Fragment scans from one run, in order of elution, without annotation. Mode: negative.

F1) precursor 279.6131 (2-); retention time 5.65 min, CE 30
large [over 30%]: 96.958,279.613
medium [5 to 30%]: 462.266

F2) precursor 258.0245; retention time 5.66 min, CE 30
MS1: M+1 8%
large [over 30%]: 84.008,142.997
medium [5 to 30%]: 51.493,54.621,85.554,109.611,120.659,164.508,173.008,229.702

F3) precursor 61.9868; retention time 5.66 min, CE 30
large [over 30%]: 61.987

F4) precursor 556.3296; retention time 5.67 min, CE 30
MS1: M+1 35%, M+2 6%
large [over 30%]: 556.329
small [up to 5%]: 61.814,61.817,139.079

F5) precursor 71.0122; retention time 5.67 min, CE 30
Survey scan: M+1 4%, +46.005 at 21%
large [over 30%]: 71.012
medium [5 to 30%]: 53.002

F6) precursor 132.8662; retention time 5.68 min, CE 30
large [over 30%]: 132.866
medium [5 to 30%]: 115.002
small [up to 5%]: 71.012,72.991

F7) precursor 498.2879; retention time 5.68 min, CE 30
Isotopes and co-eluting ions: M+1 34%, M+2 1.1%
large [over 30%]: 498.288
small [up to 5%]: 189.177,274.943

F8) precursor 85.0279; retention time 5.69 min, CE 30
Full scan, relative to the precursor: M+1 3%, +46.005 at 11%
large [over 30%]: 85.003

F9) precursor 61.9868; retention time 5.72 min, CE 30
large [over 30%]: 61.987

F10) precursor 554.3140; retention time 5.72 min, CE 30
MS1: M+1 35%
large [over 30%]: 554.313
small [up to 5%]: 120.110,336.739,369.746

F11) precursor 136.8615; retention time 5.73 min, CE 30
large [over 30%]: 136.861
small [up to 5%]: 84.862,99.563

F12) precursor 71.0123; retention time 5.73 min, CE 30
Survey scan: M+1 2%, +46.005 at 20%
large [over 30%]: 71.012
medium [5 to 30%]: 53.002
small [up to 5%]: 51.240,66.975

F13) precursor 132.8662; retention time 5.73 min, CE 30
large [over 30%]: 132.866
small [up to 5%]: 68.950,71.012,115.002

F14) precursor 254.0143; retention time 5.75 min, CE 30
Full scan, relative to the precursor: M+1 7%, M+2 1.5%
large [over 30%]: 61.987

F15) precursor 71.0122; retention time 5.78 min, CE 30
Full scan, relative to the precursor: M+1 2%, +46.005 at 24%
large [over 30%]: 71.012
medium [5 to 30%]: 53.002
small [up to 5%]: 55.030,55.065,63.395

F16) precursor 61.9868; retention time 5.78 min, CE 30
large [over 30%]: 61.987

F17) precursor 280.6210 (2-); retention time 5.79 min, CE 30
large [over 30%]: 280.621
medium [5 to 30%]: 96.958,464.280
small [up to 5%]: 70.154,70.158,465.282

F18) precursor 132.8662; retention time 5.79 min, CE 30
large [over 30%]: 132.866
medium [5 to 30%]: 115.002
small [up to 5%]: 71.012,130.837

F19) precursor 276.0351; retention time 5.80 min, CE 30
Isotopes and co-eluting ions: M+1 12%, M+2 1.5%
large [over 30%]: 84.007
medium [5 to 30%]: 99.007,112.986,142.997

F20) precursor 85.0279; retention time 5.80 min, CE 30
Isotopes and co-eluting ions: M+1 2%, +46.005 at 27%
large [over 30%]: 59.813

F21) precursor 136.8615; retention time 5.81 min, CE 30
large [over 30%]: 136.861
small [up to 5%]: 51.657,65.443,77.454,87.622,120.976

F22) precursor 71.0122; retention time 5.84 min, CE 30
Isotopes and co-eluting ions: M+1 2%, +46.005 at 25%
large [over 30%]: 71.012
medium [5 to 30%]: 53.002
small [up to 5%]: 57.291,63.887,68.997

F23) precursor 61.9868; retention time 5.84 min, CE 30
large [over 30%]: 61.987

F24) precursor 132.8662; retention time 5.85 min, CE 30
large [over 30%]: 132.866
medium [5 to 30%]: 115.002
small [up to 5%]: 71.012,72.992

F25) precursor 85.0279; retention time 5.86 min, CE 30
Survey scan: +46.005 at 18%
large [over 30%]: 65.390,75.335,79.407

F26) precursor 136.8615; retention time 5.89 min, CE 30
large [over 30%]: 136.861
small [up to 5%]: 73.603,78.717,92.487,108.494

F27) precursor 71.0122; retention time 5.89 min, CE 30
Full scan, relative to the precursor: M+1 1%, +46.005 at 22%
large [over 30%]: 71.012
medium [5 to 30%]: 53.002,53.415
small [up to 5%]: 62.381

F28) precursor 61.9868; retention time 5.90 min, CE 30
large [over 30%]: 61.987

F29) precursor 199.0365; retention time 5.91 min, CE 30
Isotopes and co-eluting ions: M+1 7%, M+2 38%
large [over 30%]: 51.717,52.644,61.489,90.748,104.543,154.997

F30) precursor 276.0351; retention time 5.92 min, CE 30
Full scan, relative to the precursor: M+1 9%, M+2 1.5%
large [over 30%]: 84.008,199.936
medium [5 to 30%]: 57.027,99.007,100.908,112.987,126.099,127.050,128.053,269.177

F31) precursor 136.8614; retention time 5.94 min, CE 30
large [over 30%]: 136.861
small [up to 5%]: 73.679,118.565

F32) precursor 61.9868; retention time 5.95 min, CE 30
large [over 30%]: 61.987

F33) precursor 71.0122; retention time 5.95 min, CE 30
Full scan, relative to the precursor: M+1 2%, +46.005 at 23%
large [over 30%]: 71.012
medium [5 to 30%]: 53.002
small [up to 5%]: 53.854,53.964,62.694

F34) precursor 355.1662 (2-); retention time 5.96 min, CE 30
large [over 30%]: 113.023,267.150,535.307
medium [5 to 30%]: 59.012,71.012,85.028,95.012,99.007,267.652,355.167,536.310
small [up to 5%]: 175.023,203.916

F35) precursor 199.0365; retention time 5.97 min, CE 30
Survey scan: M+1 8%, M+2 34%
large [over 30%]: 77.876,90.669,94.963,188.623

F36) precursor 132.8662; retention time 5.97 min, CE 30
large [over 30%]: 132.866
medium [5 to 30%]: 115.002
small [up to 5%]: 71.012,77.922,113.896

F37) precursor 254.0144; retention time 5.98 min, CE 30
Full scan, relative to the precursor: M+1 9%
large [over 30%]: 61.987
medium [5 to 30%]: 200.412

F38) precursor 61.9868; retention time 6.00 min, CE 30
large [over 30%]: 61.987

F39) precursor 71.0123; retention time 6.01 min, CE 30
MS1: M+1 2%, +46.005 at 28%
large [over 30%]: 71.012
medium [5 to 30%]: 53.002

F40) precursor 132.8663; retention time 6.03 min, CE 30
large [over 30%]: 132.866
medium [5 to 30%]: 71.012,115.002
small [up to 5%]: 59.996,72.991

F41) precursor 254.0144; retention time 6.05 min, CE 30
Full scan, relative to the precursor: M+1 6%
large [over 30%]: 61.987

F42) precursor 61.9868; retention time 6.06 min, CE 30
large [over 30%]: 61.987

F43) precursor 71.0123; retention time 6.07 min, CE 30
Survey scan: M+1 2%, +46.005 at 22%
large [over 30%]: 71.012
medium [5 to 30%]: 57.622

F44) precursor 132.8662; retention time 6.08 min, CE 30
large [over 30%]: 132.866
medium [5 to 30%]: 115.002
small [up to 5%]: 71.012,120.576

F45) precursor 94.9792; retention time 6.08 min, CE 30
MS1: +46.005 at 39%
large [over 30%]: 79.956,94.979
medium [5 to 30%]: 76.969

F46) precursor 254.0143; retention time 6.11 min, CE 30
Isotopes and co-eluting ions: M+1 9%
large [over 30%]: 61.987

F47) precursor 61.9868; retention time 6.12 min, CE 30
large [over 30%]: 61.987
small [up to 5%]: 60.981

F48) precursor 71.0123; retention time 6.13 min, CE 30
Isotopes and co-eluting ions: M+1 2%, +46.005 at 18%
large [over 30%]: 71.012
medium [5 to 30%]: 53.002,65.673

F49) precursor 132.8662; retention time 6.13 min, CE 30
large [over 30%]: 132.866
small [up to 5%]: 71.012,75.007,115.002

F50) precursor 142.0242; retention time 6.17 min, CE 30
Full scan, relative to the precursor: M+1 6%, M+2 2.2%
large [over 30%]: 140.587,142.040

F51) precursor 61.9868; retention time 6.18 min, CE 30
large [over 30%]: 61.987

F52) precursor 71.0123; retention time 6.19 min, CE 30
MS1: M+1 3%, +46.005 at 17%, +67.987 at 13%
large [over 30%]: 71.012
medium [5 to 30%]: 53.002

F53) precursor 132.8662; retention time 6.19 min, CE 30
large [over 30%]: 132.866
small [up to 5%]: 71.012,72.992,90.948,115.002

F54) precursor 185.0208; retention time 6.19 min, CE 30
large [over 30%]: 97.003,114.029,142.024
medium [5 to 30%]: 71.023,99.018,140.009
small [up to 5%]: 125.023

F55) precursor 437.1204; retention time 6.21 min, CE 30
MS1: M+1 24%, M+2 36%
large [over 30%]: 67.279,75.013,124.664,228.191,421.522,434.099

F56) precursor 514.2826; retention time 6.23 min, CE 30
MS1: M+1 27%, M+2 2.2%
large [over 30%]: 514.283
small [up to 5%]: 504.099

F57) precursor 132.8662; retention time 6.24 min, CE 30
large [over 30%]: 132.866
medium [5 to 30%]: 115.002
small [up to 5%]: 71.012,81.081

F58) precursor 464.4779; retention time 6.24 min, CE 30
large [over 30%]: 74.023
medium [5 to 30%]: 402.301

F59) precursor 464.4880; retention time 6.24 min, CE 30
large [over 30%]: 74.023
medium [5 to 30%]: 402.300

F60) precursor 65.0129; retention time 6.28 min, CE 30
large [over 30%]: 65.013
small [up to 5%]: 54.824

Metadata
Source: Homo sapiens
MS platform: Thermo Q Exactive Plus Orbitrap
Material: jejunum lumen supernatant
Method: HILIC, negative mode
Time: time point 6
Run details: factor: Time point 6
Dataset: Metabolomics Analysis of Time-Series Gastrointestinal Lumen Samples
